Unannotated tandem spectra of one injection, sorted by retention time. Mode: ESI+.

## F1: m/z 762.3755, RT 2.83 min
762.374 100%
760.384 25%
759.410 17%
758.388 19%
755.360 17%
754.385 17%
753.384 24%
725.215 17%
697.365 16%
696.359 20%
680.850 17%
679.334 15%
644.305 16%
633.827 23%
629.299 16%
625.828 17%
625.339 20%
579.290 14%
569.289 14%
550.285 20%
522.283 19%
454.211 14%
392.129 14%
389.165 51%
372.133 19%
349.129 14%
275.122 48%
258.090 26%
245.163 20%
226.105 15%
203.078 17%
197.128 15%
186.050 14%
147.047 36%
116.034 14%
84.009 15%

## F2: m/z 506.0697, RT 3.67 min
404.164 20%
397.248 16%
369.271 15%
358.172 16%
302.157 18%
286.125 17%
284.180 16%
284.153 20%
283.162 23%
272.142 16%
270.131 19%
268.111 27%
260.181 14%
254.127 14%
240.116 42%
228.119 19%
227.155 35%
226.134 22%
215.121 28%
210.140 15%
201.101 18%
200.124 16%
199.159 21%
187.120 100%
185.140 17%
185.071 22%
173.066 18%
171.093 19%
166.059 20%
159.065 18%
157.069 16%
129.074 30%
126.027 15%
120.048 20%
86.057 35%
84.042 26%

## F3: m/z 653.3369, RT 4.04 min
622.351 32%
594.366 23%
573.308 25%
572.338 34%
571.326 91%
562.267 24%
543.328 25%
509.271 33%
473.255 38%
472.251 94%
458.245 25%
445.088 20%
444.248 29%
442.261 83%
440.279 38%
413.212 22%
361.163 30%
359.161 100%
338.098 26%
337.096 65%
326.693 20%
326.183 33%
325.175 41%
312.679 21%
298.161 23%
280.144 20%
249.110 28%
246.074 48%
242.136 20%
232.159 21%
231.119 20%
212.083 49%
136.046 28%
129.072 22%
104.018 50%
86.059 30%

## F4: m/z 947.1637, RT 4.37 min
945.002 35%
943.996 100%
933.521 13%
908.749 10%
884.097 10%
837.771 11%
837.409 12%
825.800 11%
700.126 10%
685.022 10%
664.005 12%
657.250 14%
570.822 11%
551.739 10%
550.358 11%
545.393 11%
521.287 14%
520.779 13%
502.287 18%
500.307 11%
482.189 13%
466.237 18%
466.207 13%
433.055 12%
364.146 12%
295.096 13%
272.140 12%
264.122 12%
215.123 10%
209.095 13%
204.080 13%
168.052 14%
168.008 10%
154.051 11%
86.062 10%
71.965 10%

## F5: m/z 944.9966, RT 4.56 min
944.986 100%
942.148 47%
828.979 44%
820.878 55%
804.816 44%
767.023 51%
746.940 41%
726.860 46%
723.873 42%
703.791 47%
690.387 41%
673.041 46%
647.314 41%
615.951 41%
604.231 49%
538.359 50%
427.245 50%
413.235 58%
413.206 61%
371.148 41%
364.077 44%
342.972 54%
341.203 42%
330.196 59%
315.106 47%
313.266 41%
231.095 46%
218.120 51%
203.115 42%
201.103 50%
171.092 86%
161.061 53%
150.948 57%
132.073 55%
120.048 66%
104.022 56%

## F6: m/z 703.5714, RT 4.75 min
685.517 12%
601.380 11%
566.977 9%
554.296 10%
527.159 10%
484.247 10%
481.146 10%
477.165 10%
459.245 9%
458.045 9%
442.254 9%
374.214 12%
365.980 10%
344.959 10%
339.289 9%
331.700 9%
304.962 9%
274.111 9%
263.760 10%
230.135 9%
224.106 13%
223.134 11%
218.061 9%
215.106 11%
199.159 9%
187.068 11%
185.053 27%
184.050 100%
175.987 10%
158.117 10%
136.045 12%
134.972 14%
111.088 13%
103.963 9%
86.058 20%
80.914 14%

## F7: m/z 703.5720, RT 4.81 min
600.308 7%
562.508 8%
483.036 6%
472.180 8%
451.334 7%
417.213 8%
367.065 6%
344.173 6%
343.200 6%
339.273 11%
329.117 6%
322.878 6%
320.183 9%
308.752 7%
308.276 6%
296.796 7%
270.116 7%
261.235 7%
257.115 7%
246.116 6%
245.129 8%
227.140 6%
203.081 8%
196.843 7%
185.066 9%
184.086 12%
184.050 100%
145.074 8%
142.056 8%
136.040 7%
124.971 16%
121.069 7%
120.050 9%
98.026 6%
90.962 6%
65.009 8%

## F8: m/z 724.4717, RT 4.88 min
651.433 6%
607.117 5%
587.538 5%
566.111 5%
552.099 6%
541.292 6%
468.201 7%
465.345 5%
458.377 5%
445.727 5%
438.187 27%
437.186 100%
437.077 5%
436.383 5%
419.212 6%
336.264 5%
331.172 5%
329.864 5%
311.271 5%
310.258 13%
302.187 6%
300.193 5%
299.911 6%
298.082 5%
255.152 5%
251.145 6%
249.139 5%
218.958 5%
185.074 5%
176.047 6%
168.021 5%
165.075 6%
164.906 5%
140.039 5%
129.070 5%
86.056 6%

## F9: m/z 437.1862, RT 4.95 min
437.186 100%
432.075 7%
400.046 5%
394.846 5%
393.268 8%
379.157 5%
353.044 5%
326.776 6%
326.130 7%
323.153 6%
323.060 5%
317.159 6%
303.107 15%
298.270 6%
291.168 5%
284.285 5%
282.899 7%
251.151 6%
251.006 6%
244.926 8%
239.127 7%
224.115 7%
207.002 8%
197.211 7%
177.046 6%
164.897 7%
154.986 8%
133.074 6%
124.010 6%
120.054 9%
119.052 8%
118.021 5%
115.019 7%
95.046 7%
95.013 5%
80.909 6%

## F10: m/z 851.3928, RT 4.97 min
807.981 12%
804.179 6%
796.575 6%
748.478 6%
743.559 5%
741.132 6%
661.400 6%
586.810 5%
576.273 6%
506.233 5%
491.986 6%
485.329 6%
444.271 6%
439.198 8%
438.192 17%
437.184 100%
435.229 6%
422.839 6%
419.233 6%
414.367 7%
386.712 6%
359.159 6%
326.126 6%
283.117 5%
269.114 5%
233.003 5%
216.087 6%
184.075 6%
184.050 21%
176.039 5%
147.045 6%
143.108 5%
134.974 7%
127.058 6%
120.050 7%
103.026 7%

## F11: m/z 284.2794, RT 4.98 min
271.992 6%
269.248 22%
268.247 100%
267.265 6%
241.219 5%
240.247 5%
238.234 8%
195.092 4%
180.101 7%
174.038 9%
164.902 9%
130.052 7%
127.024 12%
107.053 7%
101.044 7%
100.042 23%
86.030 7%

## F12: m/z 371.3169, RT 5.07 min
359.163 5%
349.196 7%
332.168 5%
287.961 3%
286.048 3%
280.987 5%
270.699 6%
270.257 5%
270.097 3%
269.250 23%
268.247 100%
267.142 9%
264.060 8%
263.076 8%
257.176 6%
225.982 9%
211.186 5%
201.143 7%
193.859 5%
193.178 5%
190.098 6%
188.042 7%
169.131 6%
161.018 4%
157.074 8%
149.106 7%
128.033 6%
127.045 8%
125.929 5%
124.059 7%
123.086 5%
110.068 7%
105.034 8%
81.031 8%

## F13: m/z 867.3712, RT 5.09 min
456.162 3%
455.158 13%
454.164 24%
453.161 100%
437.186 3%

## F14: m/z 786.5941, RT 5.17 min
786.598 13%
783.560 8%
694.163 5%
665.132 6%
606.564 12%
605.553 11%
603.571 6%
567.952 6%
522.366 6%
487.354 7%
481.219 5%
479.243 6%
457.217 6%
438.200 6%
437.184 18%
432.207 6%
414.994 6%
388.183 6%
339.241 6%
291.182 6%
282.228 6%
258.127 5%
249.132 6%
219.131 6%
185.054 13%
184.050 100%
183.959 7%
176.042 7%
174.059 7%
152.059 8%
131.918 6%
129.067 6%
119.054 6%
114.023 7%
104.072 7%
101.039 7%

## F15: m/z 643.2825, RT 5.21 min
641.278 10%
496.230 8%
495.980 6%
495.170 12%
465.267 6%
437.185 7%
401.241 6%
385.262 7%
383.248 10%
363.261 17%
362.268 10%
361.262 29%
318.070 7%
286.974 13%
283.005 100%
282.776 9%
281.120 6%
269.215 6%
264.998 6%
237.200 7%
209.104 6%
203.153 6%
198.106 7%
175.028 8%
163.086 7%
154.157 11%
152.034 7%
149.099 7%
145.074 7%
136.049 7%
130.059 7%
129.024 6%
110.128 8%
109.066 6%
91.014 7%
50.022 7%

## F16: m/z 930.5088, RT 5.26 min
880.513 6%
619.276 9%
616.213 7%
616.163 7%
549.263 6%
544.349 9%
526.283 6%
520.221 6%
518.306 15%
517.305 24%
517.245 6%
517.188 9%
516.300 100%
515.444 6%
514.655 9%
494.314 11%
482.334 7%
458.225 8%
457.232 18%
437.194 18%
415.221 6%
385.263 7%
375.719 6%
368.208 6%
337.267 7%
335.258 8%
320.233 8%
280.108 6%
243.168 7%
195.101 7%
193.076 6%
184.067 8%
149.068 6%
126.025 8%
104.071 15%
86.058 6%

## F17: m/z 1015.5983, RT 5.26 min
790.566 10%
782.282 11%
717.336 11%
715.468 11%
703.580 11%
699.221 12%
641.291 11%
623.721 12%
602.292 13%
560.256 14%
544.250 13%
517.302 14%
516.301 25%
505.303 17%
504.309 10%
496.330 19%
495.320 54%
494.382 11%
494.314 100%
493.288 11%
492.780 11%
478.268 10%
457.226 11%
456.192 13%
445.223 11%
437.189 19%
413.081 13%
354.922 11%
338.266 11%
337.260 52%
314.118 14%
289.153 11%
255.194 14%
202.060 14%
168.036 11%
119.053 14%

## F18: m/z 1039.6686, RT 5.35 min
1039.682 14%
590.309 14%
568.346 11%
566.316 33%
566.266 9%
545.305 10%
543.321 15%
542.319 41%
541.690 10%
523.341 9%
522.343 16%
522.280 22%
521.392 9%
521.338 43%
520.334 100%
519.945 10%
517.310 10%
504.276 12%
500.269 11%
495.357 11%
495.317 10%
494.322 28%
494.216 9%
473.183 9%
366.932 9%
337.260 11%
309.324 9%
255.048 10%
229.131 9%
184.050 60%
167.015 10%
163.036 12%
151.026 13%
147.149 11%
71.978 13%
48.032 9%

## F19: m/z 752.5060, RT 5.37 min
611.313 13%
609.495 13%
544.108 12%
543.309 24%
542.313 15%
523.191 13%
502.314 12%
495.350 12%
484.248 20%
483.297 12%
483.244 17%
438.252 14%
438.193 33%
437.185 100%
382.264 13%
361.265 47%
339.297 12%
338.105 14%
337.254 12%
337.091 61%
329.983 13%
311.243 14%
308.286 12%
307.278 12%
304.313 14%
288.228 13%
250.134 12%
200.157 14%
187.122 15%
186.054 14%
184.051 52%
178.101 12%
173.074 15%
151.082 12%
137.102 14%
86.064 13%

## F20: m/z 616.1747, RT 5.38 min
616.173 100%
561.448 7%
558.174 9%
557.160 31%
555.205 8%
555.160 11%
554.128 12%
554.007 8%
542.327 12%
530.213 10%
507.603 8%
498.175 8%
498.144 13%
497.168 9%
463.246 8%
455.190 11%
440.120 15%
409.192 11%
406.349 11%
397.300 11%
384.210 7%
343.193 8%
338.266 10%
337.259 20%
335.153 9%
334.233 11%
313.256 8%
300.986 11%
277.204 8%
276.129 8%
239.096 8%
137.104 8%
124.969 10%
110.037 9%
101.036 12%
84.043 13%

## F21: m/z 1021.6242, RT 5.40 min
904.434 4%
704.456 4%
567.329 5%
566.317 5%
545.336 11%
544.334 36%
543.316 8%
542.481 4%
542.388 4%
542.316 28%
525.289 4%
522.339 7%
521.396 5%
521.338 39%
521.233 4%
520.335 100%
518.722 4%
506.734 3%
502.355 4%
483.252 4%
482.318 4%
478.990 3%
478.321 4%
447.239 4%
446.507 4%
434.181 4%
422.222 4%
366.692 4%
317.163 4%
295.089 5%
248.963 4%
184.051 8%
106.080 3%
106.017 4%
104.072 21%
83.072 4%

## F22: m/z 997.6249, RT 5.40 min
873.496 6%
823.836 7%
667.816 6%
591.317 6%
585.439 6%
582.294 10%
545.349 5%
544.324 12%
543.322 9%
542.318 21%
522.341 12%
521.337 45%
521.274 6%
520.434 6%
520.335 100%
519.084 6%
507.487 7%
504.341 6%
487.122 7%
483.327 7%
483.242 5%
482.319 12%
479.269 7%
478.299 6%
464.303 6%
460.281 6%
456.158 6%
435.179 9%
405.208 6%
271.111 9%
241.148 6%
200.117 6%
185.142 6%
184.050 11%
138.028 6%
49.024 6%

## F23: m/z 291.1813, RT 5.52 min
262.171 8%
251.177 8%
250.172 14%
249.167 100%
247.891 5%
234.137 17%
233.135 89%
219.117 24%
218.110 9%
217.140 10%
217.100 10%
216.251 6%
203.085 24%
202.118 6%
192.091 5%
191.084 13%
189.105 12%
187.057 11%
177.110 6%
177.071 11%
175.083 5%
164.058 7%
161.039 5%
160.065 7%
159.090 5%
154.912 6%
146.078 7%
146.043 6%
138.961 6%
136.899 8%
128.037 5%
109.031 7%
107.053 6%
103.019 6%
93.039 9%
91.119 7%

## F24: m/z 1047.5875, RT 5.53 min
526.294 2%
525.294 13%
524.293 33%
521.335 2%
496.335 2%
352.274 3%
341.284 4%
340.280 24%
339.278 100%

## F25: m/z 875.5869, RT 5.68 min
674.424 4%
546.322 9%
545.331 8%
544.329 12%
523.345 4%
522.418 4%
522.349 9%
518.311 7%
486.262 5%
440.293 14%
439.354 4%
439.292 35%
438.290 100%
432.786 5%
432.302 5%
422.284 4%
421.282 6%
420.278 11%
395.254 9%
388.136 5%
384.787 4%
371.715 6%
340.278 4%
339.277 5%
286.246 5%
285.319 5%
285.279 5%
284.281 20%
267.274 4%
266.268 11%
215.115 4%
204.054 5%
184.050 17%
154.982 8%
141.998 4%
104.072 6%

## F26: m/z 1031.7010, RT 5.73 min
1031.707 16%
689.254 6%
625.440 9%
613.448 12%
550.323 6%
548.374 6%
547.271 6%
546.337 11%
546.284 9%
545.335 30%
544.330 100%
532.284 8%
524.365 7%
524.299 8%
523.360 22%
522.415 5%
522.349 60%
512.363 8%
511.349 20%
511.188 7%
510.350 46%
508.268 11%
489.200 6%
485.250 8%
483.353 7%
477.430 6%
429.043 5%
358.406 6%
291.263 7%
284.018 6%
252.145 5%
207.973 5%
184.050 11%
105.079 5%
104.089 6%
104.073 25%

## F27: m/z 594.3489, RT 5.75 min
594.342 36%
544.192 13%
537.274 11%
536.275 38%
535.273 100%
535.122 15%
533.289 13%
509.460 9%
501.207 10%
491.127 15%
489.223 11%
451.301 11%
433.179 9%
406.173 10%
337.088 10%
308.210 8%
280.288 10%
252.991 12%
237.090 8%
230.075 9%
221.004 9%
207.978 13%
185.061 11%
184.105 9%
184.051 20%
176.967 12%
173.103 11%
164.981 12%
146.952 26%
134.074 11%
131.054 10%
129.026 9%
120.046 10%
110.068 11%
104.093 12%
104.074 60%

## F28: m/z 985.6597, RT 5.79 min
804.596 3%
792.597 3%
768.593 4%
767.574 3%
725.473 3%
627.207 3%
602.331 3%
560.285 4%
550.255 3%
548.366 7%
545.333 4%
544.329 15%
526.164 3%
524.358 13%
524.292 3%
523.355 34%
522.350 100%
520.362 3%
520.300 3%
513.244 3%
486.779 3%
486.291 5%
466.316 4%
464.312 11%
460.264 3%
446.313 3%
420.223 3%
419.244 5%
263.799 3%
249.151 4%
184.091 4%
184.050 10%
156.890 4%
154.987 3%
106.019 3%
104.075 3%

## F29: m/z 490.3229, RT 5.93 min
490.320 17%
487.310 7%
473.312 11%
472.310 14%
416.279 11%
339.281 6%
339.153 7%
337.316 11%
336.314 35%
328.230 7%
320.309 7%
319.307 29%
318.300 100%
304.073 7%
251.011 6%
248.216 6%
236.218 10%
213.081 7%
176.129 7%
175.154 6%
175.130 7%
172.995 6%
168.049 6%
165.139 7%
155.005 6%
154.983 8%
136.974 7%
136.082 7%
119.047 6%
111.071 7%
109.068 9%
98.063 7%
95.048 10%
93.032 6%
81.031 13%
79.017 6%

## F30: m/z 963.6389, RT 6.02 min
963.627 8%
750.377 10%
741.544 7%
729.500 6%
724.547 6%
723.536 6%
707.488 9%
686.446 9%
655.396 6%
546.357 9%
526.284 11%
506.287 6%
484.325 18%
483.318 41%
482.316 100%
471.679 6%
465.316 10%
464.303 18%
459.233 7%
453.157 7%
422.267 7%
421.261 7%
383.232 7%
343.882 7%
342.297 19%
341.290 21%
339.329 9%
316.071 8%
292.092 7%
259.150 7%
184.049 12%
175.107 8%
154.988 7%
146.951 7%
139.959 6%
117.060 7%

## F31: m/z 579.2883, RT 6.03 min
577.510 9%
577.415 9%
550.186 10%
541.110 26%
520.507 9%
476.327 9%
440.341 12%
390.293 9%
369.044 9%
364.287 13%
341.287 24%
337.260 12%
324.323 11%
319.131 11%
311.176 13%
302.130 42%
301.129 100%
295.944 13%
282.997 11%
282.258 10%
270.967 11%
265.247 13%
264.248 17%
242.269 12%
237.115 11%
230.916 10%
205.138 14%
192.932 11%
185.050 9%
184.047 36%
183.129 11%
154.984 13%
149.102 11%
143.880 17%
134.978 16%
124.964 10%

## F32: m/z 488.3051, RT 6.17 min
479.247 6%
472.408 9%
448.260 6%
447.265 6%
446.348 6%
446.264 43%
445.318 8%
445.263 100%
436.308 7%
429.278 6%
427.262 9%
396.258 7%
365.283 18%
349.296 7%
348.279 7%
341.192 9%
325.290 9%
294.311 7%
271.189 6%
234.130 9%
227.230 7%
226.230 6%
199.126 7%
194.975 13%
191.081 9%
177.968 9%
176.968 66%
147.033 8%
143.980 6%
138.028 9%
135.051 8%
133.035 8%
131.058 6%
120.934 8%
119.054 7%
117.038 9%

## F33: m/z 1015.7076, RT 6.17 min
1013.764 7%
868.603 6%
852.728 6%
792.594 6%
784.580 10%
783.571 8%
766.577 6%
757.528 7%
756.529 8%
742.589 7%
695.893 6%
685.429 8%
621.470 7%
598.308 7%
552.386 11%
551.383 34%
550.382 100%
550.214 6%
548.343 6%
547.341 6%
546.424 8%
546.344 17%
466.312 6%
451.529 6%
446.268 7%
358.237 7%
274.104 6%
263.144 6%
226.016 7%
218.064 8%
204.060 8%
185.055 6%
184.050 13%
160.192 8%
104.076 6%
96.057 6%

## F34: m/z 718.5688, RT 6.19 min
718.578 13%
619.426 5%
581.487 3%
576.506 4%
575.501 14%
450.228 4%
447.167 3%
439.328 3%
379.273 3%
375.236 3%
364.252 3%
339.274 4%
337.088 3%
310.293 4%
282.257 3%
271.300 11%
271.094 3%
270.299 18%
223.187 3%
201.111 4%
186.054 7%
185.053 8%
184.050 100%
184.015 4%
183.237 3%
173.857 4%
133.053 3%
124.967 6%
123.088 3%
114.967 3%
104.074 7%
95.050 3%
92.966 3%
87.057 3%
86.071 4%
47.993 3%

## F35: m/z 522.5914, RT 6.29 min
522.590 100%
520.480 5%
516.673 4%
492.741 4%
489.050 4%
438.504 4%
421.318 4%
389.249 4%
352.262 5%
341.296 5%
340.304 4%
340.278 5%
339.276 7%
308.908 4%
285.262 5%
282.255 4%
277.165 7%
271.304 5%
271.272 4%
270.296 5%
270.266 6%
242.292 5%
233.170 5%
229.095 4%
218.064 4%
184.050 20%
172.992 9%
166.045 6%
155.060 5%
154.981 4%
124.967 4%
109.062 5%
104.078 6%
103.006 4%
88.006 4%
83.046 4%

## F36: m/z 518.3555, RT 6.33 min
518.353 22%
501.349 9%
500.348 18%
445.424 9%
444.311 19%
365.351 15%
364.345 43%
347.335 28%
346.334 100%
343.307 9%
277.184 7%
276.244 6%
271.150 8%
262.236 12%
247.093 7%
229.059 7%
189.145 8%
184.049 10%
173.123 8%
154.982 20%
152.064 8%
148.081 7%
146.075 7%
141.998 7%
140.110 8%
140.041 7%
137.113 7%
124.088 7%
119.054 6%
109.067 6%
105.036 12%
104.074 8%
93.031 10%
83.075 7%
81.032 7%
67.006 8%

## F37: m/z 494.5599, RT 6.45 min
494.560 100%
492.670 3%
492.560 9%
480.436 4%
479.230 4%
463.209 8%
415.319 3%
414.320 8%
413.313 5%
404.116 4%
382.330 5%
381.265 6%
380.315 4%
359.193 3%
349.910 5%
349.200 4%
348.264 4%
327.211 5%
313.271 4%
305.028 4%
295.318 4%
284.272 5%
270.295 7%
270.257 4%
268.293 5%
268.176 5%
265.231 3%
258.095 4%
243.274 4%
226.236 4%
209.101 4%
184.048 8%
177.062 4%
154.983 6%
143.048 4%
104.072 4%

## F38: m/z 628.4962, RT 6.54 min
628.495 14%
610.492 7%
545.445 10%
545.397 16%
499.236 7%
496.251 8%
463.216 7%
416.245 11%
415.319 7%
415.249 50%
411.298 9%
371.218 20%
366.125 7%
327.182 7%
298.302 16%
297.272 8%
291.301 8%
286.913 9%
279.213 7%
268.274 10%
267.278 8%
264.261 7%
258.095 8%
243.159 7%
221.121 18%
184.047 28%
183.054 9%
179.086 10%
177.088 40%
151.075 8%
134.058 10%
133.057 100%
131.043 11%
104.076 8%
89.024 59%
85.061 10%

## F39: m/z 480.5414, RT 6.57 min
480.545 100%
478.525 6%
477.200 4%
463.190 5%
441.276 5%
436.960 6%
395.190 4%
341.313 4%
339.280 7%
338.323 4%
312.321 6%
311.281 6%
308.325 6%
300.114 4%
257.246 5%
256.283 11%
256.250 4%
254.264 8%
254.239 6%
246.953 5%
243.243 4%
223.039 5%
218.126 5%
213.264 6%
213.223 5%
196.980 4%
187.117 5%
184.053 5%
182.047 6%
177.149 9%
170.055 6%
165.029 4%
161.107 5%
137.111 5%
126.092 4%
76.033 5%

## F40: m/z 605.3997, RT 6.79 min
605.400 100%
603.512 9%
603.433 18%
546.379 17%
545.379 32%
518.469 8%
512.057 8%
494.273 9%
493.272 9%
489.312 10%
446.248 9%
433.252 13%
403.206 7%
357.184 8%
330.102 7%
286.297 8%
285.235 10%
284.266 7%
282.302 7%
281.281 8%
270.271 7%
254.229 7%
225.056 41%
208.059 7%
207.044 8%
199.059 7%
198.061 14%
197.055 7%
185.093 7%
179.045 19%
177.134 7%
168.153 8%
161.036 8%
124.072 9%
100.049 8%
78.002 8%

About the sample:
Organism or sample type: Homo sapiens
Mass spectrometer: maXis
Preparation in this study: Sputum thawed, extracted with ethyl acetate/methanol or ethanol, diluted in methanol with ampicillin standard; UPLC Kinetex C18 column, 0.1% formic acid water/acetonitrile gradient, Bruker maXis impact qTOF.
Method: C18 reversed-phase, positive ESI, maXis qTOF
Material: sputum
Title: Cross Sectional CF Sputum Samples
Keywords: cystic fibrosis, sputum
